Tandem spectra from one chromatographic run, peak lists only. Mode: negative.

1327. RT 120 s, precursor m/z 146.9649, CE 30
strong (>30%): 131.0843 75.0208

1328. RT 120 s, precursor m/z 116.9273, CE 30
strong (>30%): 116.9272
medium (5-30%): 99.9246
weak (<5%): 90.0082

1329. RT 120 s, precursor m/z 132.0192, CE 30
strong (>30%): 91.0294 77.0132 132.0196 94.0044

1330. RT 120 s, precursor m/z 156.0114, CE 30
strong (>30%): 156.0114 92.0493
weak (<5%): 129.0446 79.9797 78.9721

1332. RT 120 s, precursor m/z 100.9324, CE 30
strong (>30%): 100.9323
weak (<5%): 76.8360

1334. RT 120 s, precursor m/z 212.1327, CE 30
strong (>30%): 148.1122 146.0965 92.0493 141.0004
medium (5-30%): 136.0426 156.0114

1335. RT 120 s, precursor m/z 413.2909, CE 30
strong (>30%): 331.2674 220.7672 262.1046 245.1227 105.9554 188.9399 172.9086

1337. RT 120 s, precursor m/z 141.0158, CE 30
strong (>30%): 141.0198 114.0083 108.6112

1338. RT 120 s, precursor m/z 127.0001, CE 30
strong (>30%): 78.7093 95.2335 79.1847

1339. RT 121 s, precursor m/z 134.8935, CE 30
strong (>30%): 134.8935
weak (<5%): 109.5875 127.7985 74.3788

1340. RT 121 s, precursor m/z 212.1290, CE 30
strong (>30%): 148.1122 146.0965 141.0005
medium (5-30%): 92.0493 156.0115 136.0426

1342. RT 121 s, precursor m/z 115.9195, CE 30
strong (>30%): 115.9200 89.0133 99.9244

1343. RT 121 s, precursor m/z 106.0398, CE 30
strong (>30%): 106.0400
weak (<5%): 82.3365

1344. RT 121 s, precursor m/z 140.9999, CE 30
strong (>30%): 114.0080 70.9769

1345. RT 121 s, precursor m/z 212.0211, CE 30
strong (>30%): 148.1122 146.0965
medium (5-30%): 141.0005 92.0493 136.0427 156.0116 134.0268

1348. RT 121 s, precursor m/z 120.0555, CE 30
strong (>30%): 120.0555
medium (5-30%): 81.6387 78.1865 108.2497

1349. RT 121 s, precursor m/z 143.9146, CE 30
strong (>30%): 99.9247
weak (<5%): 143.9138 117.0089

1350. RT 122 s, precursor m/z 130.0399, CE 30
strong (>30%): 130.0401 89.0130
medium (5-30%): 90.5808 84.2570 83.3230

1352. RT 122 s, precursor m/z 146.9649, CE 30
strong (>30%): 108.7797 124.5441 71.7368 93.3682

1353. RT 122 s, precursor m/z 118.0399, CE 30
strong (>30%): 118.0400 100.9249 91.0289
medium (5-30%): 109.9865

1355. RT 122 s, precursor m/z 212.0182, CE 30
strong (>30%): 148.1122 146.0965 92.0493 141.0005
medium (5-30%): 156.0116 136.0426 134.0268

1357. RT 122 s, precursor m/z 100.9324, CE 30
strong (>30%): 100.9324 99.9246
weak (<5%): 100.9667

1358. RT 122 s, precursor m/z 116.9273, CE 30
strong (>30%): 116.9272
medium (5-30%): 99.9246
weak (<5%): 90.0084

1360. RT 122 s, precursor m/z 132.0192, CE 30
strong (>30%): 77.0132 91.0288

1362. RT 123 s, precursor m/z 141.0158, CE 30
strong (>30%): 141.0192
medium (5-30%): 122.7926

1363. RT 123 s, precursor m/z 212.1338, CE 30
strong (>30%): 148.1122 146.0965 141.0004 92.0494
medium (5-30%): 136.0427 156.0114 212.1376 134.0270

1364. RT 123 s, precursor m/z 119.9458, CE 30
strong (>30%): 81.6234

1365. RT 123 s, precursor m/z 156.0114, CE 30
strong (>30%): 156.0115 92.0493
weak (<5%): 129.0445 144.1404 89.0126

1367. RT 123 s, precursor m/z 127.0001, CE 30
strong (>30%): 90.8973 107.3765

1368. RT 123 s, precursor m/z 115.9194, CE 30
strong (>30%): 115.9197 89.0132
medium (5-30%): 99.9246

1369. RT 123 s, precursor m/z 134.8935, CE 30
strong (>30%): 134.8936
weak (<5%): 84.6267 102.9675

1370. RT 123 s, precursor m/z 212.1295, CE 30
strong (>30%): 148.1122 146.0965 141.0005
medium (5-30%): 92.0493 136.0426 156.0116

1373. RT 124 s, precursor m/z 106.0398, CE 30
strong (>30%): 106.0399
weak (<5%): 81.4459 87.6917 85.7308 73.6519

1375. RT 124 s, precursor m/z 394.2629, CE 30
strong (>30%): 220.7457 274.2035 255.8000 271.2248 139.1228

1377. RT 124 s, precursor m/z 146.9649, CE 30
strong (>30%): 90.3340 91.7312 110.1574

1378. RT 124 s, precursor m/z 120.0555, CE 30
strong (>30%): 120.0554
medium (5-30%): 72.8354 87.2953 107.3105
weak (<5%): 87.2886 80.8644

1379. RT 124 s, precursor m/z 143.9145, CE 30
strong (>30%): 99.9245
medium (5-30%): 143.9151
weak (<5%): 103.9136 73.0528

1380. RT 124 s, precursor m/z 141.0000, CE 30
strong (>30%): 114.3301 137.8277 95.5687 124.2310 82.1722

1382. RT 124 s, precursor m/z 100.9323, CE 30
strong (>30%): 100.9323
weak (<5%): 98.0764

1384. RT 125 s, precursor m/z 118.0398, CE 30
strong (>30%): 118.0400 100.9247 91.0291
medium (5-30%): 101.8520

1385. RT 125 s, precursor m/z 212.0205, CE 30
strong (>30%): 148.1122 146.0965
medium (5-30%): 92.0493 141.0003 136.0426 156.0113 134.0271

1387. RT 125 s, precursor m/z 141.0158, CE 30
strong (>30%): 141.0189

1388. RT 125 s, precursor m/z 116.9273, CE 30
strong (>30%): 116.9272
medium (5-30%): 99.9246
weak (<5%): 90.0084

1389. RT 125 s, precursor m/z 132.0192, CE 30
strong (>30%): 77.0132 91.0292
medium (5-30%): 132.0186

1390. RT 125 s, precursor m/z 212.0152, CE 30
strong (>30%): 148.1122 146.0965 141.0004
medium (5-30%): 92.0494 136.0425 156.0115

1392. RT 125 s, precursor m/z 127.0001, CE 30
strong (>30%): 126.9034

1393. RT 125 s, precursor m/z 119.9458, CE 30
strong (>30%): 79.0290

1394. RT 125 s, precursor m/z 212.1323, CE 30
strong (>30%): 148.1121 146.0965
medium (5-30%): 141.0004 92.0492 136.0426 156.0116 134.0270

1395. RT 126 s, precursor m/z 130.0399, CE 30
strong (>30%): 130.0395 89.0134
medium (5-30%): 113.1188

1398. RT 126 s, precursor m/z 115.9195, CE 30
strong (>30%): 115.9196 89.0133
medium (5-30%): 99.9245

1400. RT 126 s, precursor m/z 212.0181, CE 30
strong (>30%): 148.1122 146.0965
medium (5-30%): 92.0493 141.0004 136.0427 156.0116 134.0271

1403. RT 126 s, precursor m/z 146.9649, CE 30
strong (>30%): 75.5355 79.0814

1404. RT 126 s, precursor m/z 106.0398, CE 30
strong (>30%): 106.0399
weak (<5%): 101.4624 73.8810 81.4493 73.9774

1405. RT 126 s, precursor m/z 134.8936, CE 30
strong (>30%): 134.8935
weak (<5%): 99.9248 122.5577

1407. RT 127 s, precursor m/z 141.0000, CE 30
strong (>30%): 115.6461 112.1206

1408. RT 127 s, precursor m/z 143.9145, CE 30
strong (>30%): 99.9246
medium (5-30%): 143.9145
weak (<5%): 102.9920 86.9731

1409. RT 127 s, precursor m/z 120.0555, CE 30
strong (>30%): 120.0554
medium (5-30%): 93.2752 76.6562 93.7639 101.2769

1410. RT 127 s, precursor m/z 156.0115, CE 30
strong (>30%): 156.0114 92.0493
weak (<5%): 129.0445 79.9799 129.0203

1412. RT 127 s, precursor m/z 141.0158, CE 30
strong (>30%): 141.0194
medium (5-30%): 93.8662 109.0571

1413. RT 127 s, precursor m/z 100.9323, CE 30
strong (>30%): 100.9323 99.9245
weak (<5%): 100.9665

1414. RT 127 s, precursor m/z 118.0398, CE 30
strong (>30%): 118.0399 91.0289 100.9246

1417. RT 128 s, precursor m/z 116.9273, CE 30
strong (>30%): 116.9272
medium (5-30%): 99.9245
weak (<5%): 90.0083

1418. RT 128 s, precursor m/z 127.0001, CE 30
strong (>30%): 124.3246

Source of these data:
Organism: Homo sapiens
Mass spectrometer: Thermo Q Exactive HF hybrid Orbitrap
Study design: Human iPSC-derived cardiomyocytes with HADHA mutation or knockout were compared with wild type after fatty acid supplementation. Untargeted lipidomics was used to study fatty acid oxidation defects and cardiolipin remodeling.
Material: iPSC-derived cardiomyocytes
Genotype: wild type
Treatment: fatty acid supplementation
Time: 12 days
Mass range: lowmz
Method: reversed phase C18, negative mode
Project: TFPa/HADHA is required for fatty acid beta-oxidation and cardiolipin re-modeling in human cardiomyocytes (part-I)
